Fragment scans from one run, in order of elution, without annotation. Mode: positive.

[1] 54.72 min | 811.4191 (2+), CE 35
{"mass_to_charge": [736.8950, 680.2174, 681.0479, 788.3439, 1165.5488, 666.2056, 722.7613, 793.5919, 1164.5942, 1222.5221, 1066.3944, 723.5838, 789.0134, 1166.5598, 737.9192, 727.9913, 801.9832, 1065.4551], "rel": [100, 38, 11, 11, 10, 9, 9, 8, 8, 6, 6, 5, 4, 4, 4, 4, 3, 3]}

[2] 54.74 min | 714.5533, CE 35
{"mass_to_charge": [696.2786, 534.4752], "rel": [100, 20]}

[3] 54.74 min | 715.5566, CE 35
{"mass_to_charge": [697.3450, 535.3972, 699.5709, 550.4841, 679.0313, 551.9091, 668.8221, 478.0977, 613.8824, 687.6819, 363.3310, 517.3860, 519.4540], "rel": [100, 45, 10, 9, 9, 7, 7, 6, 4, 4, 4, 4, 3]}

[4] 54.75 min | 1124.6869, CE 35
{"mass_to_charge": [1066.6371, 1066.0052, 1106.5470, 995.6052, 1038.6781, 1096.6564, 1067.6017], "rel": [100, 46, 36, 11, 5, 5, 5]}

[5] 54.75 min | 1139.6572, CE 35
{"mass_to_charge": [1081.5569, 1121.5701, 1010.4578, 1053.6476], "rel": [100, 39, 4, 3]}

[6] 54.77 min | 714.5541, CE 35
{"mass_to_charge": [696.3390, 534.3615, 552.2609], "rel": [100, 16, 8]}

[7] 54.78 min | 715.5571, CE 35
{"mass_to_charge": [697.4025, 535.3363, 699.7992, 668.9083, 600.3040, 629.3461, 484.4336, 698.2980, 684.3162, 517.3466, 431.7039, 493.2974, 585.4597, 601.1486, 536.0477, 521.8538, 513.5419, 534.0672, 307.2295, 583.5207, 707.2158, 331.3784, 494.7960, 553.2999], "rel": [100, 28, 15, 15, 11, 9, 9, 8, 8, 7, 7, 6, 6, 5, 5, 5, 4, 4, 4, 4, 3, 3, 3, 3]}

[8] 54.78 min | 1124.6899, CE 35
{"mass_to_charge": [1066.6356, 1065.7524, 1106.6418, 1105.7726, 995.6683, 1096.6379, 1038.5688, 994.5337, 1067.7380], "rel": [100, 38, 27, 8, 6, 5, 4, 4, 3]}

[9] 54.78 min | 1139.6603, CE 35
{"mass_to_charge": [1081.5398, 1121.5603, 1010.5438, 1082.6929], "rel": [100, 40, 4, 3]}

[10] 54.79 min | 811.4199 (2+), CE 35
{"mass_to_charge": [736.7802, 680.2424, 737.4971, 788.6046, 666.3945, 681.0136, 1165.5364, 723.2184, 1066.4714, 794.0975, 1222.5654, 1166.4761, 1164.6680, 727.7457, 722.4830, 1065.4998, 793.3409, 728.5311, 1223.5464, 995.4141], "rel": [100, 53, 34, 27, 21, 18, 16, 11, 8, 7, 7, 7, 7, 5, 4, 4, 4, 4, 4, 3]}

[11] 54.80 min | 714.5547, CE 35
{"mass_to_charge": [696.2820, 534.3305, 516.4299, 552.1812, 549.0128, 704.6539], "rel": [100, 26, 6, 4, 4, 3]}

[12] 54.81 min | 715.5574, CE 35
{"mass_to_charge": [697.1624, 535.2212, 697.8196, 669.5563, 613.0122, 647.2986, 379.4586, 368.4114, 491.0006, 494.4578, 698.6939, 620.1493, 517.7520, 529.0427, 501.0194, 336.2097, 608.5425, 687.1347, 700.9953, 595.2510], "rel": [100, 37, 17, 9, 8, 7, 7, 7, 6, 6, 5, 5, 5, 4, 4, 4, 4, 3, 3, 3]}

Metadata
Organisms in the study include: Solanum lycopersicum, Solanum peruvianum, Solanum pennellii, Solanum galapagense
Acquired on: LTQ-FT (Thermo Fisher Scientific)
Sample: organism: Solanum peruvianum; tissue: fruit; cultivar: LA0372
Title: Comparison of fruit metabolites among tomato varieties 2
